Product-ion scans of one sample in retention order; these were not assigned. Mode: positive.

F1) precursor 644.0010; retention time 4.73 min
m/z: 142.938,181.121,184.078,209.111,216.102,232.982,278.852,311.944,322.929,357.277,357.857,364.992,368.345,377.278,400.339,450.320,459.166,498.947,510.033,513.216,524.129,527.985,531.990,551.465,552.228,556.532,564.263,571.897,576.867,589.227,589.383,597.033,604.933,624.955,641.003,644.008
Abund: 8,8,13,7,8,7,8,7,9,12,7,9,7,8,7,7,7,8,14,7,14,7,9,9,8,7,8,12,8,9,9,8,8,7,16,100

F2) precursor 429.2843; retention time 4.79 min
m/z: 93.072,133.064,159.118,165.089,173.085,187.151,197.061,219.108,223.062,239.059,255.229,259.086,271.027,271.841,271.951,273.124,277.864,284.965,292.180,314.940,319.191,325.088,336.910,346.896,355.396,385.793,390.276,397.293,402.225,405.011,411.212,413.108,414.499,415.284,421.511,429.283
Abund: 6,18,6,8,10,6,8,6,7,6,11,8,7,6,11,7,8,12,6,11,10,8,10,10,11,7,9,6,11,9,9,6,6,12,8,100

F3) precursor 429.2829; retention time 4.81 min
m/z: 123.115,129.102,133.104,143.082,145.103,149.134,185.041,187.150,191.961,213.061,216.019,227.181,257.211,265.185,281.086,285.175,291.225,296.859,311.063,330.167,359.205,359.267,363.233,367.284,374.275,376.251,379.993,382.873,383.012,387.021,402.666,405.164,409.278,410.023,413.318,429.282
Abund: 6,8,17,7,7,6,6,5,5,9,8,7,7,8,8,6,5,5,5,6,5,5,6,5,5,6,6,8,5,9,11,8,5,5,23,100

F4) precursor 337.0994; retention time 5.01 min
m/z: 123.104,147.080,171.014,186.943,232.936,257.160,279.091,295.181,312.934,313.203,315.044,335.184,337.104
Abund: 4,3,3,5,4,4,2,4,3,4,3,5,100

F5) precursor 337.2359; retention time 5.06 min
m/z: 126.021,148.090,191.097,197.081,200.934,231.017,237.034,261.053,278.979,279.074,281.006,283.301,284.180,319.140,319.673,320.898,323.234,326.933,335.146,335.224,335.692,337.233
Abund: 15,21,10,13,16,12,13,13,13,12,11,18,13,16,19,13,10,20,28,11,15,100

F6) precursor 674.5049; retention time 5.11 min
m/z: 130.991,160.004,164.076,167.180,175.136,195.050,210.962,222.076,253.992,299.149,301.157,308.135,319.037,333.999,336.886,355.264,365.115,380.856,386.145,413.267,429.233,473.097,516.130,549.900,563.399,576.221,592.043,592.340,621.529,622.047,630.894,647.616,670.350,671.317,672.342,674.513
Abund: 62,50,98,60,58,70,83,67,52,85,52,75,77,67,52,55,52,50,62,50,55,65,70,48,67,50,62,65,60,48,80,62,55,75,52,100

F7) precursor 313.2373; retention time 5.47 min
m/z: 97.108,105.035,115.079,116.134,140.934,149.059,156.141,161.014,167.044,173.100,181.129,209.118,213.161,226.889,227.934,228.068,228.981,250.949,252.950,255.116,266.916,268.947,271.025,273.063,273.119,290.898,293.980,296.000,297.716,302.919,303.190,313.235
Abund: 9,11,5,6,6,33,6,4,5,5,5,5,4,4,4,4,4,8,5,4,7,6,5,6,6,8,5,6,4,11,4,100

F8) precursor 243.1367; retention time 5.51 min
m/z: 80.948,111.045,133.988,173.955,183.101,197.173,243.138
Abund: 5,5,5,10,8,5,100

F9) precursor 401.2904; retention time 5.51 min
m/z: 116.005,134.066,145.107,153.998,154.891,161.129,192.897,199.148,211.209,215.164,229.920,248.204,259.087,264.066,269.232,286.961,289.041,296.722,299.134,303.943,311.947,332.201,335.037,343.260,354.866,360.947,361.220,365.657,366.863,370.677,370.902,376.996,381.753,386.197,399.299,401.287
Abund: 5,5,6,6,4,5,5,6,10,5,6,6,5,5,4,4,8,8,13,6,5,6,8,5,5,4,8,5,6,4,5,6,10,5,11,100

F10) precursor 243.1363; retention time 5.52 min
m/z: 81.071,85.018,85.102,149.052,156.084,201.033,206.201,208.130,208.209,215.025,220.114,237.016,241.001,243.136
Abund: 10,6,8,6,8,7,4,8,6,6,6,9,10,100

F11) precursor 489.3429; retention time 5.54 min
m/z: 85.029,114.136,159.119,162.108,163.110,185.097,198.126,220.026,224.239,240.996,279.201,279.231,285.046,295.963,314.993,334.959,337.077,338.218,345.904,347.235,377.010,391.103,391.695,400.128,419.182,429.047,437.181,438.186,441.221,442.205,460.196,467.099,473.334,487.288,487.365,489.337
Abund: 8,7,7,7,8,7,7,7,7,8,7,7,8,7,8,7,7,8,8,11,10,11,9,8,14,10,16,9,11,21,7,7,7,21,11,100

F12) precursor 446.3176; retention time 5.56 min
m/z: 99.081,107.966,114.067,118.075,123.078,163.076,178.984,179.986,197.013,205.975,231.059,232.060,238.119,254.975,262.254,279.151,282.918,302.906,305.256,311.176,322.972,330.274,352.305,355.838,366.040,392.313,393.316,407.105,410.292,410.344,412.234,419.171,430.347,444.244,444.299,446.316
Abund: 23,28,28,23,21,23,23,32,36,37,24,31,35,27,28,21,23,32,28,31,31,25,21,33,33,25,23,31,21,43,23,80,25,21,31,100

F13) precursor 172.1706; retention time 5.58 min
m/z: 101.937,111.057,131.030,131.930,132.001,139.026,149.947,150.013,151.806,157.009,158.997,167.951,172.171
Abund: 7,8,7,12,5,9,9,5,5,10,7,8,100

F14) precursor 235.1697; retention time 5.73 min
m/z: 92.944,120.013,125.036,132.928,160.078,179.105,207.053,220.027,224.005,229.239
Abund: 28,22,27,30,26,100,26,25,35,64

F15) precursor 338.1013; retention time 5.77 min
m/z: 155.089,162.113,175.025,219.049,227.026,231.101,234.906,254.985,256.264,260.027,272.865,276.153,305.267,310.053,331.212
Abund: 49,34,38,40,100,40,43,53,40,47,60,60,47,30,36

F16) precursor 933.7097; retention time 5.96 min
m/z: 243.089,261.101,319.194,337.208,338.207,339.211,343.222,355.216,356.222,357.226,359.210,373.227,374.232,378.241,635.458,636.400,636.459,637.463,638.459
Abund: 5,9,7,44,9,2,9,87,15,2,3,7,4,3,100,3,34,9,2

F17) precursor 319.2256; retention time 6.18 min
m/z: 89.123,118.924,161.133,169.112,184.076,190.969,192.923,209.126,220.102,221.113,222.985,240.125,243.094,255.106,260.999,262.115,263.132,268.157,274.015,274.915,312.102,315.999,317.131,317.210,317.667,319.226
Abund: 3,2,2,2,8,2,3,4,3,3,2,3,3,3,2,3,4,4,3,2,3,3,2,2,3,100

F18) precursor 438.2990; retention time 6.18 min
m/z: 84.082,142.034,149.098,156.011,158.093,161.061,182.008,198.053,203.120,206.991,234.115,266.128,266.257,266.288,267.285,277.154,286.165,299.265,306.669,353.200,357.171,367.336,368.881,371.208,371.820,391.269,394.887,398.285,411.952,420.248,420.290,421.285,422.022,426.281,426.735,438.302
Abund: 7,9,7,6,9,7,6,11,8,7,7,10,9,58,10,7,8,10,10,14,7,5,5,6,5,5,9,8,6,8,16,6,6,11,12,100

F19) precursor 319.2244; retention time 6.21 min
m/z: 85.015,85.031,125.001,149.080,168.080,173.040,175.143,176.115,204.997,215.887,231.090,232.959,240.094,247.224,272.168,275.974,277.003,278.970,285.145,295.156,297.162,303.006,303.156,317.324,319.224
Abund: 3,2,3,3,2,4,2,4,3,3,3,3,2,2,3,2,2,3,3,3,4,2,2,3,100

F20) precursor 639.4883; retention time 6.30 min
m/z: 321.215,322.219,337.106,339.171,339.222,340.223,341.227,357.234,358.235,359.239,375.242,376.244,637.480,639.488
Abund: 12,5,3,2,100,10,3,67,19,4,26,7,2,76

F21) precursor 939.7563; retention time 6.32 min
m/z: 321.210,339.222,340.227,345.238,357.232,358.237,375.244,376.244,639.489,640.493,641.493,642.511
Abund: 10,44,10,13,48,9,24,5,100,46,10,2

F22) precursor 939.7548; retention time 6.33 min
m/z: 91.037,321.209,324.254,339.223,340.226,340.418,345.239,353.199,357.232,358.240,375.199,375.245,437.274,518.320,637.434,639.328,639.410,639.488,640.425,640.496,641.492,643.290,643.478,644.475
Abund: 2,5,2,29,5,2,12,2,38,4,3,31,2,2,2,2,7,100,5,41,11,2,2,2

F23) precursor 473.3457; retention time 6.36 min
m/z: 85.028,121.032,155.013,175.135,176.144,201.043,204.159,204.936,223.109,233.177,237.124,246.996,257.201,269.076,285.190,291.226,293.136,301.066,310.215,319.031,329.817,335.066,339.166,348.235,375.255,399.183,409.059,413.210,426.663,432.173,433.234,439.226,449.143,453.390,471.353,473.345
Abund: 3,4,3,5,3,3,4,4,3,3,3,4,3,3,5,9,3,5,4,4,3,3,3,3,4,3,4,3,3,4,5,3,7,4,4,100

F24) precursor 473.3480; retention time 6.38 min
m/z: 85.029,95.086,117.094,117.997,168.063,175.136,203.182,208.002,216.969,227.064,228.979,233.169,235.972,240.117,244.098,291.229,299.132,300.230,309.065,317.185,333.207,357.213,357.244,383.237,386.194,398.261,399.227,404.394,408.099,429.237,431.939,441.260,453.283,454.225,470.263,473.345
Abund: 7,9,12,6,7,17,6,7,6,7,7,6,6,10,6,7,8,8,9,9,8,11,6,8,6,8,7,7,12,9,6,7,8,7,7,100

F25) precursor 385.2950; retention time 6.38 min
m/z: 79.056,109.103,115.965,131.084,136.932,137.131,151.085,161.133,175.030,175.154,197.076,217.107,226.940,235.092,269.020,285.172,287.282,295.288,327.275,330.165,339.212,341.261,343.232,345.239,367.340,375.237,385.295
Abund: 5,3,5,5,4,5,5,4,3,5,3,3,4,5,5,4,6,4,4,3,6,5,3,6,5,4,100

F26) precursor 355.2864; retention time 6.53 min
m/z: 77.005,113.058,137.138,147.085,159.008,236.237,243.045,279.322,295.185,313.297,324.132,327.291,331.306,332.307,333.105,334.040,334.143,335.191,343.672,347.324,353.034,353.107,353.277
Abund: 55,100,45,53,55,64,53,98,45,91,40,45,43,68,49,57,79,34,55,40,43,45,38

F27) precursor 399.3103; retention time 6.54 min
m/z: 85.028,88.038,122.065,128.954,132.016,145.031,155.009,161.135,181.090,189.126,233.950,235.740,243.939,255.126,262.933,264.854,276.996,278.157,281.938,321.328,323.890,333.239,336.994,338.116,341.287,345.235,359.248,382.318,383.119,397.220,397.292,399.313
Abund: 9,4,5,3,3,2,2,3,5,2,3,3,4,4,10,3,3,3,3,3,3,4,3,2,6,2,3,3,3,4,3,100

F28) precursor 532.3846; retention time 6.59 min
m/z: 80.952,152.084,169.080,184.081,195.967,242.045,262.938,263.035,268.001,345.100,353.184,361.172,390.212,420.857,430.788,430.912,444.853,450.965,461.341,471.344,473.251,529.807,530.167,530.395
Abund: 73,70,67,79,82,64,58,64,85,61,64,48,55,91,70,55,79,48,100,85,76,67,51,55

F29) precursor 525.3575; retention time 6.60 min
m/z: 81.032,104.107,106.052,120.098,184.074,201.976,286.980,302.952,316.124,324.174,339.283,341.308,342.298,343.254,349.858,371.256,384.886,385.984,387.947,400.711,405.144,411.889,421.274,433.074,462.042,504.280,504.358,508.300,514.875,515.086,522.339,522.411,522.476,522.831,523.350,525.353
Abund: 7,11,9,6,10,5,8,5,7,11,7,30,12,5,5,8,10,6,7,5,9,6,7,8,5,6,6,7,8,6,13,9,9,8,11,100

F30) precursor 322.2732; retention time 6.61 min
m/z: 98.974,104.110,163.052,198.853,220.926,273.018,274.918,285.117,302.289,308.088,322.271
Abund: 7,9,6,5,7,6,4,9,5,6,100

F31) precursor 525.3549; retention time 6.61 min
m/z: 81.031,98.980,104.106,107.961,124.116,139.114,155.006,173.021,184.076,186.124,213.958,223.032,233.160,245.965,270.313,270.773,331.862,339.300,341.263,341.305,342.314,353.284,369.055,369.354,377.316,417.243,421.276,422.279,464.986,508.314,509.411,518.157,522.373,523.398,523.452,525.355
Abund: 6,5,14,5,6,6,7,6,18,15,6,6,8,6,6,6,6,6,5,36,8,8,5,7,5,7,22,5,7,5,12,6,7,12,5,100

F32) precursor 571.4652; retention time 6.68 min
m/z: 89.062,133.086,134.086,154.948,155.009,155.173,166.101,177.042,177.115,178.111,195.972,241.046,256.824,270.318,286.840,300.203,313.275,314.282,315.284,327.199,355.237,371.228,389.315,443.252,443.699,477.240,486.897,503.364,522.273,533.155,536.076,551.426,553.430,554.441,555.318,571.461
Abund: 31,52,11,14,13,10,12,10,37,11,11,11,10,12,13,14,59,17,14,28,16,100,11,12,15,14,15,14,13,12,11,14,37,13,12,46

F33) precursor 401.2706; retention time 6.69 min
m/z: 85.029,93.060,133.100,162.105,163.069,225.092,247.050,260.924,292.307,296.366,299.138,299.187,306.984,326.852,330.946,337.105,338.963,341.232,342.274,354.917,358.006,360.283,361.206,361.229,378.000,381.006,390.239,399.193,399.240,399.312,401.267
Abund: 5,4,4,7,3,3,4,3,3,5,3,4,3,5,3,4,5,3,3,6,7,3,4,4,5,4,3,3,5,100,27

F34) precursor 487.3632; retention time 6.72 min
m/z: 114.030,132.096,133.098,135.003,149.106,154.161,162.113,163.068,178.919,189.089,196.964,223.160,263.239,285.238,299.260,313.271,319.192,330.193,337.208,342.302,380.225,393.122,393.234,394.231,423.190,429.197,441.010,443.258,451.191,484.325,484.366,484.879,485.337,487.363
Abund: 2,2,2,1,2,2,2,2,2,1,3,1,3,2,2,3,2,2,12,2,2,2,3,1,2,2,2,2,3,2,4,3,2,100

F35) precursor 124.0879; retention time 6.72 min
m/z: 81.059,84.044,84.059,124.088
Abund: 6,10,5,100

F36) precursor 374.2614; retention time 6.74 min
m/z: 89.060,91.048,95.087,99.985,116.066,123.114,149.013,164.932,175.149,195.127,197.117,203.809,245.234,247.233,257.111,263.240,264.248,273.116,306.895,312.155,319.198,337.204,338.274,355.185,356.235,367.410,372.270,372.307,374.262
Abund: 15,16,33,11,13,11,24,17,12,31,15,19,23,11,10,32,12,15,18,11,14,25,19,19,22,12,14,16,100

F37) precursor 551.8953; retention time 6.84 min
m/z: 99.036,120.088,161.129,186.127,189.783,213.112,215.151,227.139,234.181,237.052,255.160,265.033,323.843,330.996,360.283,365.153,367.143,369.349,371.064,371.238,383.967,394.403,422.120,442.239,452.285,472.310,492.011,507.525,511.999,512.993,535.356,548.495,549.502,550.255,550.391
Abund: 41,45,45,100,84,67,39,59,39,39,37,45,39,39,63,43,47,96,51,74,39,49,45,37,37,61,51,37,37,59,37,37,45,51,80

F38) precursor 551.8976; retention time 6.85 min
m/z: 115.078,117.093,121.099,135.003,159.128,168.038,175.117,175.140,191.062,198.123,199.111,251.192,255.164,273.699,277.209,336.985,356.860,360.087,369.925,375.252,383.181,389.264,403.166,428.291,434.707,462.271,473.155,481.219,495.259,506.797,544.389,549.132
Abund: 56,69,61,78,72,89,47,64,61,50,75,78,86,100,67,56,44,58,64,81,56,78,44,58,47,69,56,69,53,47,47,61

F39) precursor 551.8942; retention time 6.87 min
m/z: 81.031,95.080,99.079,106.052,125.131,128.951,175.134,191.169,205.989,273.159,273.189,295.295,307.025,341.309,347.148,365.184,366.234,379.408,413.100,421.921,463.211,509.039,516.301,530.905,548.398,549.391,550.321,550.371
Abund: 100,45,49,59,41,35,71,51,39,75,55,43,49,49,41,55,49,39,59,45,41,53,41,43,43,43,41,67

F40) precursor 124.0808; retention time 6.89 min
m/z: 83.062
Abund: 100

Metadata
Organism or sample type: Homo sapiens
MS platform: impact
Time: day 18
Extract: ethanol-water (9:1)
Method: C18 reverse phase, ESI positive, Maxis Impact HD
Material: feces
Clinical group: healthy
Project: Malawi Legume Study
